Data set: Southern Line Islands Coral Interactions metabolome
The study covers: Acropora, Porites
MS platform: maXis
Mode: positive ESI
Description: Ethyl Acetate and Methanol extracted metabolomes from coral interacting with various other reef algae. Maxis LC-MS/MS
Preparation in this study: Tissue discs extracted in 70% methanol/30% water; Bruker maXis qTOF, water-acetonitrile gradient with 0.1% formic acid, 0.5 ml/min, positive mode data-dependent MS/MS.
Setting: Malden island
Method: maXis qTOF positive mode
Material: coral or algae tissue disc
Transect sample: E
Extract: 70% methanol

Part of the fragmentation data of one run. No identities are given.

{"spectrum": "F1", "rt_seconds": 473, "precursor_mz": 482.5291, "masses": [105.070,109.106,137.129,139.082,141.087,153.160,157.081,163.148,203.185,217.791,223.101,225.112,227.253,241.223,249.142,251.125,255.302,256.281,259.283,278.885,292.247,306.217,334.211,366.304,428.138,428.859,480.509,482.525], "heights": [21,22,18,23,20,24,23,23,20,20,40,22,21,20,19,19,24,21,21,20,20,21,19,19,20,20,72,100]}

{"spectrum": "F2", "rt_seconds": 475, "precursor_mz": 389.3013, "masses": [97.066,121.103,124.082,149.022,154.941,159.118,173.137,195.094,200.076,220.182,223.101,230.006,249.104,258.016,275.126,283.102,289.169,295.324,309.139,313.156,313.208,333.826,342.275,343.193,350.860,351.221,359.140,387.280], "heights": [49,53,49,56,62,57,57,54,53,49,73,58,56,54,49,56,52,49,48,52,51,53,71,100,58,56,54,76]}

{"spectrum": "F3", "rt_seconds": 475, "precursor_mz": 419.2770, "masses": [108.080,108.098,124.093,137.136,149.028,180.898,195.094,205.056,205.084,207.102,235.032,252.082,253.122,253.186,271.123,289.216,298.888,305.173,314.086,323.109,359.252,375.067,403.225,403.269,404.185,417.245,417.290,419.275], "heights": [33,40,33,31,28,36,28,34,28,29,42,38,36,32,32,32,38,47,32,38,28,32,29,28,30,66,57,100]}

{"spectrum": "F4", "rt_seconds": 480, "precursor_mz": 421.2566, "masses": [113.059,121.057,123.076,136.050,137.001,137.053,139.003,151.118,153.054,153.089,181.088,205.039,213.004,226.147,277.150,290.271,293.140,305.167,307.225,309.134,313.220,323.200,331.213,335.141,361.232,418.267,419.277,419.314], "heights": [44,46,50,49,43,52,40,41,100,43,47,43,43,42,52,49,90,52,45,51,50,41,44,45,51,46,87,47]}

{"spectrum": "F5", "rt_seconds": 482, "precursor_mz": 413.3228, "masses": [95.084,109.105,111.082,117.935,121.101,133.063,153.130,200.102,214.147,225.005,231.167,236.083,248.166,248.242,277.157,281.294,295.149,298.298,313.213,327.212,331.213,347.176,353.138,355.210,368.204,369.014,371.231,413.325], "heights": [27,45,20,26,22,23,28,21,20,20,21,21,22,19,20,23,21,24,32,22,19,21,20,19,21,20,24,100]}

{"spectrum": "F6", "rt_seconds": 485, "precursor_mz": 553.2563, "masses": [109.094,125.020,168.965,169.135,195.127,196.185,201.122,213.114,219.124,254.286,263.186,265.247,266.980,269.154,289.694,296.153,303.140,307.183,317.198,321.184,352.739,361.275,375.149,398.826,485.149,551.274,551.343,553.258], "heights": [6,6,7,6,6,5,6,6,6,6,5,6,6,6,6,7,6,6,6,6,5,6,6,7,6,10,12,100]}

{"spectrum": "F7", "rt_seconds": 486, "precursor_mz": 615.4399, "masses": [69.077,121.102,133.100,133.985,135.115,157.099,173.128,175.148,185.133,187.116,195.115,211.145,233.088,239.147,249.172,262.254,263.183,269.226,289.153,291.178,302.170,335.220,343.191,344.198,349.210,364.244,539.223,613.384], "heights": [31,100,84,36,42,40,48,36,54,47,47,54,40,34,30,32,62,31,36,33,43,40,30,63,61,32,33,30]}

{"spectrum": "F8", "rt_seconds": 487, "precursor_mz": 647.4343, "masses": [121.099,135.086,149.140,193.092,293.164,314.217,314.298,320.300,325.213,331.213,333.281,335.223,336.220,343.200,344.195,349.222,373.228,376.319,377.237,377.336,403.146,437.201,521.266,525.231,543.230,588.220,588.306,645.419], "heights": [23,25,28,23,23,23,29,25,24,23,29,100,38,38,34,45,25,30,24,25,26,23,39,32,26,33,27,44]}

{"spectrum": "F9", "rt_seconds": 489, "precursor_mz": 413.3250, "masses": [109.107,111.119,113.042,127.109,132.048,135.052,153.057,171.070,172.099,196.091,219.147,219.174,229.072,258.221,259.204,261.152,263.228,271.128,271.241,273.027,277.173,291.163,323.188,332.264,337.214,358.160,407.325,413.321], "heights": [23,22,27,22,23,24,45,32,23,29,31,30,24,24,24,24,26,23,23,23,23,25,22,25,24,23,24,100]}

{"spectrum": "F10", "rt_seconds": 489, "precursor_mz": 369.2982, "masses": [123.082,137.097,141.011,150.099,158.103,169.034,183.102,189.007,214.103,237.151,267.189,270.275,288.165,293.174,294.265,297.168,299.140,304.163,312.199,317.202,319.226,321.199,321.243,324.334,338.204,340.213,367.334,369.296], "heights": [25,32,20,23,26,24,21,25,33,21,27,27,27,21,27,27,27,24,23,26,22,24,26,22,31,28,25,100]}

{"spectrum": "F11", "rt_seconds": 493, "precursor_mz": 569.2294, "masses": [125.095,130.077,155.072,163.110,163.148,180.147,185.093,209.146,228.963,234.143,235.130,243.141,272.179,280.154,284.132,291.163,304.889,309.238,376.322,399.283,402.818,413.219,431.216,499.319,521.358,567.324,567.499,569.224], "heights": [43,24,27,24,31,25,23,31,26,43,25,23,23,24,32,41,29,24,37,27,25,26,25,32,25,25,23,100]}

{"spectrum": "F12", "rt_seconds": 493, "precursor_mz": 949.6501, "masses": [285.065,290.152,293.119,311.187,313.167,333.200,335.176,335.213,339.168,370.231,403.190,421.247,421.259,497.133,531.270,553.258,553.307,554.258,555.266,569.224,597.373,609.444,611.470,637.423,638.418,639.424,803.442,813.028], "heights": [15,16,19,17,14,14,15,16,19,17,14,36,27,16,15,93,17,46,23,28,16,16,17,100,72,29,15,16]}

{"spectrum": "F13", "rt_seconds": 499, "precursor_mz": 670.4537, "masses": [99.078,155.105,163.061,165.882,233.196,239.135,248.122,273.215,289.102,295.143,303.178,317.333,319.204,323.178,334.670,357.309,361.276,387.128,397.690,454.162,498.074,532.257,611.101,629.226,649.395,667.270,667.437,668.379], "heights": [73,97,85,72,81,85,72,81,78,70,100,73,70,81,70,76,70,73,79,73,67,67,72,73,78,85,69,75]}

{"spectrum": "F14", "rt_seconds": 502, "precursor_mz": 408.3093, "masses": [109.045,119.088,121.103,122.107,136.070,137.079,150.091,151.115,155.107,164.105,176.103,178.118,179.125,184.136,192.132,194.121,195.113,204.112,206.150,221.174,228.106,232.124,250.178,251.181,266.177,279.159,298.181,351.234], "heights": [24,24,21,24,44,22,40,21,22,47,21,65,38,35,22,36,21,21,34,50,23,21,100,54,45,20,22,21]}

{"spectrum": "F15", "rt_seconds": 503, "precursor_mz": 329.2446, "masses": [97.066,107.091,109.096,121.099,123.082,123.115,135.119,150.138,151.108,151.147,177.173,178.159,189.155,197.087,199.138,223.113,240.270,251.110,254.915,258.112,261.165,263.147,268.102,284.149,285.025,327.324], "heights": [70,96,44,68,100,86,92,82,56,88,76,86,36,74,86,74,62,78,12,94,94,56,80,84,58,94]}

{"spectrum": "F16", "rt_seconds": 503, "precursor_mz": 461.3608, "masses": [112.079,139.005,153.064,155.110,158.086,161.100,163.143,165.093,216.076,222.107,250.187,251.110,251.167,253.180,333.209,337.981,349.256,401.254,401.294,403.282,421.788,446.261,458.489,459.294,459.340,459.399,459.809,461.361], "heights": [37,40,48,35,35,35,34,36,38,35,37,34,40,38,38,36,35,46,48,35,39,37,39,58,100,42,37,87]}

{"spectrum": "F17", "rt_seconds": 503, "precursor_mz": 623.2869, "masses": [101.094,197.104,207.159,225.074,241.103,241.131,311.124,321.170,327.198,381.183,393.261,410.827,419.396,421.269,520.236,522.477,531.249,545.250,552.508,565.372,573.237,591.262,592.261,605.274,606.270,607.289,621.405,623.283], "heights": [36,39,39,34,34,38,57,41,37,38,35,36,36,38,38,35,62,37,44,35,38,72,78,76,47,45,98,100]}

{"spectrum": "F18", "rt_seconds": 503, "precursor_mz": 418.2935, "masses": [107.966,109.105,119.094,124.120,137.132,151.000,179.072,191.070,193.076,195.180,208.097,219.095,235.123,251.116,293.249,307.170,308.220,317.209,325.223,331.184,349.189,373.313,381.350,401.294,402.306,416.269,416.332,418.296], "heights": [64,80,97,53,56,52,53,70,64,53,55,64,79,59,62,59,53,68,61,53,56,61,73,95,88,74,68,100]}

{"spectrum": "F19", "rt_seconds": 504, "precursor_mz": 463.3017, "masses": [101.960,107.071,123.091,147.074,153.049,153.093,158.091,160.034,165.091,168.846,189.125,227.907,257.064,273.106,276.233,279.148,334.128,359.261,372.355,373.340,374.350,379.211,403.296,441.339,461.271,461.314,461.363,463.303], "heights": [27,31,28,31,26,33,35,29,27,29,31,27,27,29,30,31,27,29,31,43,30,30,29,27,54,39,55,100]}

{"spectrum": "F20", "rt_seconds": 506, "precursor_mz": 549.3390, "masses": [95.088,119.072,123.084,133.088,149.135,218.100,235.133,236.136,243.085,258.144,266.283,277.175,295.239,313.206,314.208,321.209,351.252,377.190,379.204,419.204,435.280,437.211,485.188,487.453,547.310,547.345,547.425,549.344], "heights": [21,21,23,20,22,21,21,20,19,19,21,27,24,30,20,28,24,100,21,21,23,41,22,22,50,42,33,72]}

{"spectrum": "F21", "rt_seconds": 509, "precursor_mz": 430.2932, "masses": [95.082,97.068,135.128,137.092,149.101,150.058,151.149,155.073,198.108,200.153,221.111,241.134,250.152,271.104,277.111,283.958,295.209,303.154,309.158,318.168,319.178,335.050,335.207,370.273,372.302,373.236,387.275,430.292], "heights": [21,13,13,13,13,13,13,15,17,13,14,14,12,22,14,14,15,13,15,92,36,13,13,16,13,19,13,100]}

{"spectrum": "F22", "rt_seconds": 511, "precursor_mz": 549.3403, "masses": [77.053,97.107,127.022,206.087,225.076,226.060,226.099,265.140,276.151,277.148,303.230,308.235,322.164,331.226,332.229,337.115,377.187,378.221,420.187,437.216,439.218,489.318,490.324,546.375,547.348,547.399,547.475,549.341], "heights": [10,10,10,10,19,10,11,12,12,12,10,10,15,10,17,10,36,24,10,13,14,37,14,17,12,34,17,100]}

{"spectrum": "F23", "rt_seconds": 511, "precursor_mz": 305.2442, "masses": [100.076,101.060,111.045,123.118,131.048,137.055,137.130,159.016,162.092,165.101,170.118,171.090,178.102,180.099,187.106,192.062,193.192,237.139,239.151,243.191,247.124,264.152,270.878,288.125,293.222,303.130,303.167,303.186], "heights": [35,33,29,38,39,29,30,36,36,30,39,46,100,38,59,38,38,29,33,37,34,29,34,41,30,32,33,33]}

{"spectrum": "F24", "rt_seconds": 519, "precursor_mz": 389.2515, "masses": [122.069,127.073,149.021,151.049,160.071,167.107,172.125,185.062,197.129,199.095,241.131,249.114,263.129,273.179,279.155,289.051,301.109,319.172,325.127,341.194,345.239,347.150,359.302,360.295,369.255,371.223,387.246,389.256], "heights": [34,34,36,53,42,41,41,34,36,33,34,35,41,41,39,41,35,40,40,36,38,40,39,41,34,37,36,100]}

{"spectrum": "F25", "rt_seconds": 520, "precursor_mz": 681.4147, "masses": [133.065,151.154,177.091,203.129,216.920,241.112,252.133,257.074,259.284,265.105,277.130,279.121,281.178,286.303,322.243,325.220,327.223,341.117,347.291,357.197,360.246,375.253,651.292,661.440,677.421,679.470,679.529,681.411], "heights": [45,47,44,44,45,45,52,49,46,46,43,78,52,42,49,46,50,42,43,52,43,48,43,46,55,100,44,91]}

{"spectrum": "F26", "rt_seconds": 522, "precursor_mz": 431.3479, "masses": [123.080,135.061,135.116,137.139,140.962,155.040,164.917,169.088,170.050,222.113,226.168,234.127,247.083,250.086,281.177,317.138,319.126,324.869,339.230,369.236,371.281,373.302,373.339,376.256,377.233,388.249,405.231,431.351], "heights": [35,28,31,34,31,30,29,28,29,29,34,44,29,29,29,29,31,34,29,29,30,38,30,28,29,29,32,100]}

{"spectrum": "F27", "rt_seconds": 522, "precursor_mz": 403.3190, "masses": [109.102,111.082,123.040,135.056,149.132,169.084,170.123,189.160,199.146,259.136,271.166,287.193,291.231,295.154,304.125,313.167,317.230,319.265,329.197,330.196,331.199,331.253,339.113,345.291,387.300,389.163,401.309,403.313], "heights": [87,91,82,95,73,87,84,76,84,78,82,73,84,82,78,75,73,82,71,85,80,82,76,80,95,73,100,85]}

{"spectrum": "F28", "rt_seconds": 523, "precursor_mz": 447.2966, "masses": [105.068,123.044,159.968,163.069,170.999,171.145,189.010,193.081,235.139,265.062,277.140,293.242,294.170,303.084,332.268,335.178,338.336,361.233,377.736,381.309,389.308,399.245,429.288,445.249,445.288,445.322,445.362,447.292], "heights": [23,43,27,21,21,24,27,27,21,27,43,26,23,23,24,23,25,24,22,22,26,22,21,31,42,54,100,80]}

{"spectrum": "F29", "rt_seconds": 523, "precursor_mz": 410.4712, "masses": [94.072,101.954,112.112,135.054,137.095,141.123,149.130,151.159,162.133,164.108,175.115,178.122,183.070,186.218,192.131,222.110,233.129,235.133,243.070,277.173,294.156,295.154,296.290,301.233,306.166,321.202,334.256,410.471], "heights": [9,7,6,6,7,6,6,8,7,6,7,6,7,7,6,6,6,7,7,6,7,9,6,11,6,7,7,100]}

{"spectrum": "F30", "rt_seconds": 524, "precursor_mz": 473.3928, "masses": [151.149,157.126,187.151,215.132,218.138,229.129,231.037,289.224,291.228,302.215,304.191,345.213,358.247,363.186,363.302,368.892,369.140,380.270,385.329,401.226,403.185,407.168,413.356,416.279,455.359,458.345,471.355,473.396], "heights": [12,12,12,12,12,14,16,12,12,14,14,12,12,15,12,15,12,12,12,14,14,14,14,18,12,12,26,100]}
